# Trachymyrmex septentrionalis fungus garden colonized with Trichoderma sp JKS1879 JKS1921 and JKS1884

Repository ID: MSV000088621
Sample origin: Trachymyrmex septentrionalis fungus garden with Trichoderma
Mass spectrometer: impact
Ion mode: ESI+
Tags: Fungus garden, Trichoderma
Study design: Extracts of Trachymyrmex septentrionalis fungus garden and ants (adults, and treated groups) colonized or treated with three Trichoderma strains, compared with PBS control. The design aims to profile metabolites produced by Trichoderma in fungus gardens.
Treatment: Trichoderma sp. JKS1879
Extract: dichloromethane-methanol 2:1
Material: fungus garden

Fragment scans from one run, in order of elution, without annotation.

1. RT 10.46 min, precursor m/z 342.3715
strong (>30%): 254.2842 272.2958 340.3899
medium (5-30%): 143.1688 188.2023 226.2489 240.2699 255.2921 310.3426 342.3698

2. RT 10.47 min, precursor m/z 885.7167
strong (>30%): 461.3591 573.4867 797.6281 798.6370 867.7193 868.7076 885.7216
medium (5-30%): 449.2802 462.3655 629.4724

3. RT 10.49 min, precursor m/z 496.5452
strong (>30%): 300.3246 494.5287 494.5680
medium (5-30%): 128.1468 282.3131 284.3317 301.3260 302.3354 496.5518
weak (<5%): 356.3827

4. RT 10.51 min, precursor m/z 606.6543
strong (>30%): 606.6547
medium (5-30%): 267.2673 282.3224 296.3389 323.3288 328.3546 352.3872 370.3600 604.6721
weak (<5%): 284.3269

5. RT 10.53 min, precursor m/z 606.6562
strong (>30%): 606.6555
medium (5-30%): 267.2704 323.3360
weak (<5%): 123.1256 181.1735 251.0464 298.3102 328.3462 340.3868 352.3553

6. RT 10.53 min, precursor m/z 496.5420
strong (>30%): 300.3257 494.5674
medium (5-30%): 282.3362 284.3231 301.3333 302.3325 356.3750 479.4510 496.5408
weak (<5%): 269.2698

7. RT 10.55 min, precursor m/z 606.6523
strong (>30%): 606.6555
medium (5-30%): 284.2912 296.3229 328.3506 340.3907 604.6721
weak (<5%): 282.3177 298.3062 354.3730 357.4046

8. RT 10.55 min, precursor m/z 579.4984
strong (>30%): 579.4958
medium (5-30%): 282.2819 282.3175 300.3263 576.6468
weak (<5%): 267.2732 284.3322 296.3254 301.3328 326.3676

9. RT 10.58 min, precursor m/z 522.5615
strong (>30%): 522.5608
medium (5-30%): 268.2955 270.2831 270.3107 300.3159 328.3526 352.3518 356.3850 370.3745 520.5765

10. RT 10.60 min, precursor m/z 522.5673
strong (>30%): 239.2293 284.3306 296.3325 323.3334 352.3563 354.3704 356.3851 370.3697 506.5653 520.5864

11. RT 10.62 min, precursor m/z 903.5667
strong (>30%): 492.2556 519.2396 520.2449 521.2518 606.2823 903.5668
medium (5-30%): 460.2180 505.2238 607.2821 886.5731

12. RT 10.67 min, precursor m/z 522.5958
strong (>30%): 522.5936
medium (5-30%): 239.2369 268.2940 336.3536 520.5607
weak (<5%): 160.0218 267.2680 296.3282 323.3391 370.3633

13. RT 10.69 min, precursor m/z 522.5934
strong (>30%): 522.5932
medium (5-30%): 269.2999 270.3229 352.3578 520.5723
weak (<5%): 95.0916 127.1087 296.3281 300.3195 368.3705

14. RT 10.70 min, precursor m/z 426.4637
strong (>30%): 338.3790 424.4872
medium (5-30%): 200.2368 254.2842 272.2917 273.3018 282.3177 300.3194 339.3768 424.4462

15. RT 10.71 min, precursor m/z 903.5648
strong (>30%): 515.2417 575.2644 661.3016 662.3036
medium (5-30%): 516.2516 576.2662 660.2910 663.3102 871.5387 903.5641

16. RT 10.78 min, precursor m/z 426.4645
strong (>30%): 300.3258 338.3797 424.4851
medium (5-30%): 188.2067 254.2793 272.2973 282.3098 339.3742 424.4394 426.4597

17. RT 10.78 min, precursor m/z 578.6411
strong (>30%): 270.3112 296.3268 300.3233 324.3606 562.6376 576.6511
medium (5-30%): 267.2672 282.3099 326.3697 536.5331

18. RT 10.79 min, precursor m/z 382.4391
strong (>30%): 382.4380
medium (5-30%): 285.0967 340.3996 380.4262

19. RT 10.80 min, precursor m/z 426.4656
strong (>30%): 424.4831
medium (5-30%): 254.2835 256.2940 272.2990 273.3112 283.3216 300.3245 301.3286 338.3824 408.4597

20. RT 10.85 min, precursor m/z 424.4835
strong (>30%): 424.4869
medium (5-30%): 256.3034 272.2949 284.3230 300.3264 301.3384 338.3754 382.4037 422.4736
weak (<5%): 126.1061

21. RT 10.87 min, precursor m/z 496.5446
strong (>30%): 300.3245 494.5642
medium (5-30%): 270.3160 282.3156 301.3291 496.5478
weak (<5%): 240.2659 284.3396 302.3370 309.1000

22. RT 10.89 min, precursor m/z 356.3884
strong (>30%): 300.3246 354.4076
medium (5-30%): 282.3152 301.3281
weak (<5%): 254.2828 283.3198 300.2592 302.3297 310.3509 356.3917

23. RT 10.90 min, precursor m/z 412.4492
strong (>30%): 300.3278 356.3885 410.4727
medium (5-30%): 158.1874 282.3182 284.3313 301.3262 327.3482 357.3896 394.4370

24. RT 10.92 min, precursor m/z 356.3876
strong (>30%): 300.3250 354.4091
medium (5-30%): 282.3176 301.3266
weak (<5%): 283.3151 302.3316 310.3464

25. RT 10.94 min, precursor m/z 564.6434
strong (>30%): 564.6428
weak (<5%): 282.2800 282.3148 284.3254 312.3605 328.3577 340.3936 562.6209

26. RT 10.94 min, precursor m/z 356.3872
strong (>30%): 300.3252 354.4090
medium (5-30%): 282.3138 301.3299
weak (<5%): 283.3227 286.3040 302.3283 310.3433

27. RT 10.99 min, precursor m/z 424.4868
strong (>30%): 424.4851
medium (5-30%): 300.3196 408.4592 422.4964
weak (<5%): 254.2874 256.3042 274.8958 284.3308 338.3773 422.4689

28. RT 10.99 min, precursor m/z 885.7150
strong (>30%): 757.5972 758.5947
medium (5-30%): 463.3073 501.3537 551.5060 573.3715 575.2629 757.5374 759.5984 885.7232

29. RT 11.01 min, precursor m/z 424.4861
strong (>30%): 424.4855
medium (5-30%): 256.2961 272.2929 300.3227
weak (<5%): 172.2128 254.2782 270.3188 319.1816 382.3965 422.4774

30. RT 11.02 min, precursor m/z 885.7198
strong (>30%): 757.5937 758.5973
medium (5-30%): 122.0403 181.0503 240.0647 501.3606 753.5813 759.5997 883.7001 885.7221

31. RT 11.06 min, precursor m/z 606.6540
strong (>30%): 606.6562
medium (5-30%): 267.2632 284.2979 284.3301 296.3407 298.3103 323.3340 328.3559 352.3634 352.3931

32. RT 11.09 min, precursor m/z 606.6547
strong (>30%): 606.6562
medium (5-30%): 267.2736 296.3351 300.3259 323.3297 352.4087
weak (<5%): 284.2948 324.3305 352.3894 604.6343

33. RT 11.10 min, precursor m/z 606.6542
strong (>30%): 606.6563
medium (5-30%): 267.2646 284.2945 284.3262 296.3239 323.3347 328.3563 352.3901 604.6515
weak (<5%): 298.3081

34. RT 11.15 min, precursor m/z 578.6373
strong (>30%): 578.6342
medium (5-30%): 173.0067 199.2299 295.3045 296.3257 300.3254 301.3330 324.3664 326.3856 576.6599

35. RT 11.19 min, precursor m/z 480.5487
strong (>30%): 480.5500
medium (5-30%): 284.3317 328.3585
weak (<5%): 108.1042 170.1990 198.2215 256.3086 310.3544 336.3634 352.3581

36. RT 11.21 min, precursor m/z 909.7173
strong (>30%): 783.6126 821.6335 822.6320 823.6346 891.7043 909.7150
medium (5-30%): 317.2037 335.2118 449.2774 656.4983

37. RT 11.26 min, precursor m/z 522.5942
strong (>30%): 522.5938
medium (5-30%): 239.2393 270.3101 282.3137 296.3293 520.5601
weak (<5%): 271.3080 300.3208 394.3750 506.5282

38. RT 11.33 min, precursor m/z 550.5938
strong (>30%): 296.3310 550.5954
medium (5-30%): 109.1086 267.2672 272.2952 298.3106 300.3229 356.3850 357.3948 534.5960

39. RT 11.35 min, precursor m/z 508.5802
strong (>30%): 508.5791
medium (5-30%): 356.3873
weak (<5%): 256.2646 256.3045 284.3277 300.3223 338.3763 339.3796 357.3876 506.5596

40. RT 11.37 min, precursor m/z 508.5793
strong (>30%): 508.5799
medium (5-30%): 356.3865
weak (<5%): 256.2989 257.3101 284.3328 285.3341 338.3783 339.3777 357.3857 506.5681

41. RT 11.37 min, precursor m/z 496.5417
strong (>30%): 300.3265 494.5629
medium (5-30%): 149.1354 240.2687 282.3163 301.2152 301.2811 301.3226 302.3286 324.3260

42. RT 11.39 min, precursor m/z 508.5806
strong (>30%): 508.5811
medium (5-30%): 356.3882 357.3911
weak (<5%): 135.1236 256.2990 257.3063 284.3339 285.3305 338.3804 506.5592

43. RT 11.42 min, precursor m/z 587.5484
strong (>30%): 587.5452
weak (<5%): 140.1149 175.1088 235.2136 286.3548 352.3867

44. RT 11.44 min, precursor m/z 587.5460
strong (>30%): 587.5457
medium (5-30%): 331.1906 338.3664

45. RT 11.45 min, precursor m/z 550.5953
strong (>30%): 550.5901
medium (5-30%): 267.2690 270.3209 272.2892 284.3290 296.3346 300.3246 340.4007 356.3876 548.6077

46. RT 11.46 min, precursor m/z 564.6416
strong (>30%): 564.6423
medium (5-30%): 282.2791 310.3073
weak (<5%): 281.2929 283.2822 284.3275 299.3037 309.3225 311.3096 312.3595

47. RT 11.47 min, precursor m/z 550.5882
strong (>30%): 550.5922
medium (5-30%): 109.1098 267.2672 270.3171 272.2966 284.3293 296.3290 340.3921 356.3864
weak (<5%): 326.3694

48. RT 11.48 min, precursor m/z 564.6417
strong (>30%): 564.6427
medium (5-30%): 282.2781 310.3094
weak (<5%): 283.2800 284.3340 299.3045 309.3213 311.3148 312.3591 327.3357

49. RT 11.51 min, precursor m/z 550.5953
strong (>30%): 296.3318 550.5956
medium (5-30%): 197.1941 267.2684 268.2698 272.2902 354.3686 356.3882 534.6009 548.6042

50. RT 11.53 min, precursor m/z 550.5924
strong (>30%): 550.5909
medium (5-30%): 267.2651 268.2773 272.3000 296.2873 296.3281 300.3270 314.2971 338.3793 356.3885

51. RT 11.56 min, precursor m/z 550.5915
strong (>30%): 550.5944
medium (5-30%): 267.2654 268.2758 272.2966 296.2914 296.3322 356.3820 548.5721
weak (<5%): 282.3207 357.3934

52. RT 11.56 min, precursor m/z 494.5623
strong (>30%): 300.3255 494.5605
medium (5-30%): 154.1546 224.1037 284.3282 296.2949 296.3280 301.3305 328.3516 352.3849

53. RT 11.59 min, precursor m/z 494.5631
strong (>30%): 300.3232 494.5646
medium (5-30%): 162.0251 242.2829 254.2765 280.3107 296.3393 301.3271 310.3203 328.3560

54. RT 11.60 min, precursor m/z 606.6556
strong (>30%): 606.6530
medium (5-30%): 267.2672 284.3318 323.3289 328.3553 352.3797
weak (<5%): 282.3177 326.3973 356.3827 589.6752

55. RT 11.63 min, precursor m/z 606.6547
strong (>30%): 606.6510
medium (5-30%): 267.2675 284.2919 296.3344 323.3384 324.3528 328.3551 352.3946 604.6387
weak (<5%): 354.3586

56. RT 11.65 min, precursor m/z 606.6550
strong (>30%): 606.6514
medium (5-30%): 267.2608 296.3331 323.3364
weak (<5%): 95.0943 109.1080 196.1115 238.2235 328.3475 470.1305

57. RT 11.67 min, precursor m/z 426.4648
strong (>30%): 272.2974 300.3235 338.3783 339.3773 356.3888 424.4841
medium (5-30%): 282.3181 340.3870 357.3896 426.4690

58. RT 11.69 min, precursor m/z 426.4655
strong (>30%): 272.2969 338.3762 356.3860 424.4873
medium (5-30%): 254.2825 300.3248 339.3821 340.3950 357.3896 426.4712

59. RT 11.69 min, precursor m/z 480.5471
strong (>30%): 480.5499
medium (5-30%): 310.3462 328.3590 329.3611
weak (<5%): 256.3001 284.3264 300.2998 300.3301 328.3169 356.3846

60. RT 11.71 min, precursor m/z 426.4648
strong (>30%): 272.2936 338.3754 356.3859 424.4836
medium (5-30%): 273.3001 282.3156 300.3273 339.3809 357.3903 426.4647

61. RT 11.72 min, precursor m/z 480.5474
strong (>30%): 480.5476
medium (5-30%): 284.3264 328.3593 329.3604 356.3847
weak (<5%): 228.2667 245.2742 300.3108 323.3265 478.5293

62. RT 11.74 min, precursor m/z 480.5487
strong (>30%): 328.3581 480.5477
medium (5-30%): 256.2999
weak (<5%): 228.2682 284.3283 310.3488 329.3633 356.3815 478.5048 478.5352

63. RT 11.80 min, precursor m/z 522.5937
strong (>30%): 522.5923
medium (5-30%): 268.2928 270.3102 282.3146 296.3338 520.5795
weak (<5%): 212.1913 267.2713 300.3293 356.3760

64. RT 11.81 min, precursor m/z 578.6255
strong (>30%): 578.6197
medium (5-30%): 239.2409 282.3101 284.3293 295.2964 298.3541 300.3230 310.3148 562.5929 576.6458

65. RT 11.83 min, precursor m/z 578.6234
strong (>30%): 578.6211
medium (5-30%): 282.3152 296.3271 300.3256 301.3292 323.3328 326.3723 340.3958 354.3764 576.6368

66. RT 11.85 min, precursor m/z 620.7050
strong (>30%): 620.7063
medium (5-30%): 287.9448 312.3633 393.9661 476.0114 477.9861 540.0071 558.0272 618.6531 618.6971

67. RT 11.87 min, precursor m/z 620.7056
strong (>30%): 620.7043
medium (5-30%): 326.3794 393.9652 540.0079 558.0175
weak (<5%): 245.9469 267.9323 331.9529 416.9617 477.9928

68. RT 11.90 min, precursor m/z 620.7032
strong (>30%): 620.7051
medium (5-30%): 289.9419 300.3283 331.9539 415.9723 475.9817 477.9819 539.9995 558.0127 618.6920

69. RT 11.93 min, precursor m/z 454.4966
strong (>30%): 300.3242
medium (5-30%): 282.3152 301.3289 452.5166
weak (<5%): 200.2366 241.0424 283.3240 284.3288 302.3306 327.2358

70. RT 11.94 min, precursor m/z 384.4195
strong (>30%): 328.3587 338.3766 382.4369
medium (5-30%): 254.2839 272.2861 282.3206 310.3455 311.3495 329.3603 384.4188

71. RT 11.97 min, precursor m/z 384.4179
strong (>30%): 328.3552 338.3743 382.4420
medium (5-30%): 240.2701 272.3020 282.3156 283.3205 296.3285 339.3845 384.4207

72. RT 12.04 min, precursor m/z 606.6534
strong (>30%): 606.6557
medium (5-30%): 267.2676 296.3287 323.3368 328.3540 352.3929
weak (<5%): 285.3319 357.4053 590.6718 604.6374

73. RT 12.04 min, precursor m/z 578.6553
strong (>30%): 268.2666 268.3020 295.2993 296.3291 300.3267 324.3589 352.3964 563.6317 576.5973 576.6390

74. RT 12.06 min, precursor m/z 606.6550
strong (>30%): 606.6533
medium (5-30%): 296.3306 323.3280 604.6396
weak (<5%): 267.2740 282.3098 352.3882 353.3974 590.6588 604.6803

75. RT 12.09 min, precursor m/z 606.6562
strong (>30%): 606.6565
medium (5-30%): 267.2718 296.3306 604.6718
weak (<5%): 284.3317 323.3295 328.3551 352.3576 590.6542 604.6348

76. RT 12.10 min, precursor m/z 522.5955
strong (>30%): 522.5947
medium (5-30%): 268.3042 270.3119 296.3340 520.5797
weak (<5%): 239.2402 268.2746 272.2910 282.3187 284.3261

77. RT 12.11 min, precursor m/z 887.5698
strong (>30%): 591.2596 592.2640 609.2719
medium (5-30%): 531.2319 549.2471 559.2386 608.2669 610.2748 885.7172 887.5657

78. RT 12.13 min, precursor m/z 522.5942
strong (>30%): 522.5924
medium (5-30%): 268.3016 270.3167 296.3336 520.5706
weak (<5%): 239.2404 269.2990 284.3356 506.5535 507.5625

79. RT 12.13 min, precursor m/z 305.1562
strong (>30%): 305.1582
medium (5-30%): 212.2455 303.1530
weak (<5%): 165.0492 231.0259 303.2723 303.3076

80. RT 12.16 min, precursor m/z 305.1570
strong (>30%): 305.1583
medium (5-30%): 114.0949 114.1346 178.0127 219.0478 285.1251
weak (<5%): 139.1148 172.0249 190.0629 239.1292

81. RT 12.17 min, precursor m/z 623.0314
strong (>30%): 477.9866 540.0057 558.0180 620.7026 623.0317
medium (5-30%): 393.9691 415.9704 455.9866 475.9882 541.0068

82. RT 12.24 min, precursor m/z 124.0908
strong (>30%): 124.0916
medium (5-30%): 107.0670
weak (<5%): 108.0690 110.0881 121.0917 122.0732

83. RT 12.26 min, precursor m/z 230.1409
strong (>30%): 148.0902 230.1410
medium (5-30%): 107.0645 124.0922 131.0612 149.0856 172.0887 189.1150 190.1103
weak (<5%): 121.0784

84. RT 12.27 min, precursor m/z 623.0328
strong (>30%): 477.9929 540.0058 558.0176 623.0315
medium (5-30%): 331.9497 393.9732 413.9765 455.9870 475.9934 541.0106

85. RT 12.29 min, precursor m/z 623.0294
strong (>30%): 477.9890 540.0054 558.0170 623.0323
medium (5-30%): 331.9521 393.9726 413.9755 415.9743 455.9896 475.9932

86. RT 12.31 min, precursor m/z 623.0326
strong (>30%): 477.9883 540.0059 558.0173 623.0318
medium (5-30%): 393.9741 413.9752 415.9710 455.9861 475.9953 541.0071

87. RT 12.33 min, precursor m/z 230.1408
strong (>30%): 124.0909 230.1403
medium (5-30%): 107.0649 148.0886 149.0847 172.0888 189.1133 190.1185
weak (<5%): 125.0911 213.1111

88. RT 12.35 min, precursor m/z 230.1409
strong (>30%): 124.0909 149.0867 230.1404
medium (5-30%): 107.0636 118.9771 120.9724 148.0912 172.0906 189.1171
weak (<5%): 150.0783

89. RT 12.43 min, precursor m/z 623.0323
strong (>30%): 477.9881 540.0048 558.0158 623.0318
medium (5-30%): 393.9702 413.9752 415.9713 455.9874 475.9920 541.0057

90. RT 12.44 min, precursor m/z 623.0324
strong (>30%): 477.9883 540.0060 558.0151 623.0320
medium (5-30%): 331.9514 393.9690 413.9773 415.9721 455.9872 475.9920

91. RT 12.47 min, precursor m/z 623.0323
strong (>30%): 477.9883 540.0058 558.0161 623.0325
medium (5-30%): 393.9691 413.9748 415.9737 455.9864 475.9947 541.0070

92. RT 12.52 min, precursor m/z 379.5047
strong (>30%): 115.9625 133.9725 151.9832
medium (5-30%): 210.9410 245.9382 247.9332 269.9457 331.9507 353.9621 373.9625

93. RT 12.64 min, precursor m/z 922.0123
strong (>30%): 922.0189
medium (5-30%): 160.9648 250.9388 622.0287 623.0281 686.2396 705.9779 706.9916 780.6157 885.8600

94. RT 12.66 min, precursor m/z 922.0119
strong (>30%): 922.0109
medium (5-30%): 205.1948 217.8671 252.8884 265.9326 288.9214 347.9298 622.0290 623.0247 705.9734

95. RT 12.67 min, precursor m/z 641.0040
strong (>30%): 602.0215
medium (5-30%): 181.0132 250.9444 443.8784 537.0668 547.0269 554.3712 582.0138 603.0348 641.0129

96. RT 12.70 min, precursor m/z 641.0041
strong (>30%): 602.0240
medium (5-30%): 133.9753 230.8874 270.9454 408.7502 538.0206 582.0350 603.0253 622.0263 640.9990

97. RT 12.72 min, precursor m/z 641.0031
strong (>30%): 602.0248
medium (5-30%): 393.9651 520.0009 542.0019 572.6948 582.0236 603.0128 622.0264 623.0285 641.0006

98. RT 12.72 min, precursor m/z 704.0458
strong (>30%): 644.0128
medium (5-30%): 115.9683 313.2057 596.4093 598.8917 602.0142 622.0339 623.0210 645.0149
weak (<5%): 543.0048

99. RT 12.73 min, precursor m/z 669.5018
strong (>30%): 622.0300
medium (5-30%): 365.6858 380.8925 477.9861 515.2455 540.0272 563.2494 602.0207 623.0291 641.0088

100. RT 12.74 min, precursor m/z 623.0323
strong (>30%): 477.9893 540.0063 558.0170 623.0328
medium (5-30%): 331.9545 393.9699 413.9774 415.9713 455.9878 475.9928

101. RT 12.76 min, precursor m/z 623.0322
strong (>30%): 477.9883 540.0051 558.0158 623.0317
medium (5-30%): 393.9697 413.9760 415.9725 455.9869 475.9917 541.0073

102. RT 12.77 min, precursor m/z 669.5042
strong (>30%): 622.0265
medium (5-30%): 540.0073 602.0195 603.0257 623.0313 624.0429 640.9942 648.9869 655.9470
weak (<5%): 479.8301

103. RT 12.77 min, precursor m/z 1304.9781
strong (>30%): 622.0327 701.9613
medium (5-30%): 683.9369 683.9653 685.9412 702.9738 703.9601 726.9954 788.0204 862.9615

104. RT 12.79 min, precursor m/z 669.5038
strong (>30%): 622.0294
medium (5-30%): 459.1192 520.0012 540.0040 602.0242 621.9609 623.0406 641.0064
weak (<5%): 477.9884 603.0134

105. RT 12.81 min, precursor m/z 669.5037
strong (>30%): 622.0281
medium (5-30%): 477.9873 540.0070 552.1666 558.0384 602.0195 623.0306 624.0325 641.0094 649.4791

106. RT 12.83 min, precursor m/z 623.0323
strong (>30%): 477.9895 540.0062 558.0175 623.0323
medium (5-30%): 331.9538 393.9709 413.9752 415.9716 455.9864 475.9943

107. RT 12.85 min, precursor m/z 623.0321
strong (>30%): 477.9888 540.0059 558.0167 623.0333
medium (5-30%): 331.9532 393.9694 413.9760 415.9727 455.9856 475.9923

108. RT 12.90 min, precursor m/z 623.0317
strong (>30%): 477.9892 540.0059 558.0171 623.0323
medium (5-30%): 393.9698 413.9771 415.9721 455.9865 475.9926 541.0101

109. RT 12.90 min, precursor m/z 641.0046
strong (>30%): 602.0253
medium (5-30%): 297.0110 297.0845 369.9364 508.2624 518.0120 540.0034 582.0182 603.0306 622.0252

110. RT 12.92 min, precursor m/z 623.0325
strong (>30%): 477.9888 540.0056 558.0159 623.0319
medium (5-30%): 331.9518 393.9697 413.9759 415.9719 455.9861 475.9921

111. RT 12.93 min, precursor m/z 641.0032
strong (>30%): 602.0220
medium (5-30%): 455.9838 477.9859 539.9951 602.9754 603.0269 622.0259 637.9799 641.0068
weak (<5%): 631.0290

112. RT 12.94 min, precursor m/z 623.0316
strong (>30%): 477.9886 540.0056 558.0157 623.0323
medium (5-30%): 331.9532 393.9691 413.9746 415.9705 455.9871 475.9922

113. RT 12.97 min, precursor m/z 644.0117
strong (>30%): 602.0266 644.0111
medium (5-30%): 362.0139 455.9786 518.0002 539.9978 603.0220 620.9713 622.0356 637.9795

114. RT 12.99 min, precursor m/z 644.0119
strong (>30%): 602.0262 644.0130
medium (5-30%): 540.0089 562.0176 581.9786 582.0172 603.0299 604.0255 639.9691 640.9872

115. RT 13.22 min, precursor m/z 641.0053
strong (>30%): 602.0191
medium (5-30%): 413.9826 434.9303 517.9420 518.0012 540.0240 582.0201 603.0281 617.9713 622.0198

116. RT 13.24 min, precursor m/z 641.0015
strong (>30%): 602.0210
medium (5-30%): 518.0033 540.0113 562.0093 582.0095 603.0262 631.0114 641.0099
weak (<5%): 455.9926 638.0079

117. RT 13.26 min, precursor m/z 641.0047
strong (>30%): 602.0259
medium (5-30%): 246.9873 307.9922 441.7961 472.9398 539.9908 582.0165 603.0233 622.0226 640.9951

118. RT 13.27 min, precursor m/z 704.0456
strong (>30%): 602.0215 644.0076
medium (5-30%): 140.0079 164.9213 331.1075 493.1379 549.6548 582.0146 622.0422 645.0208
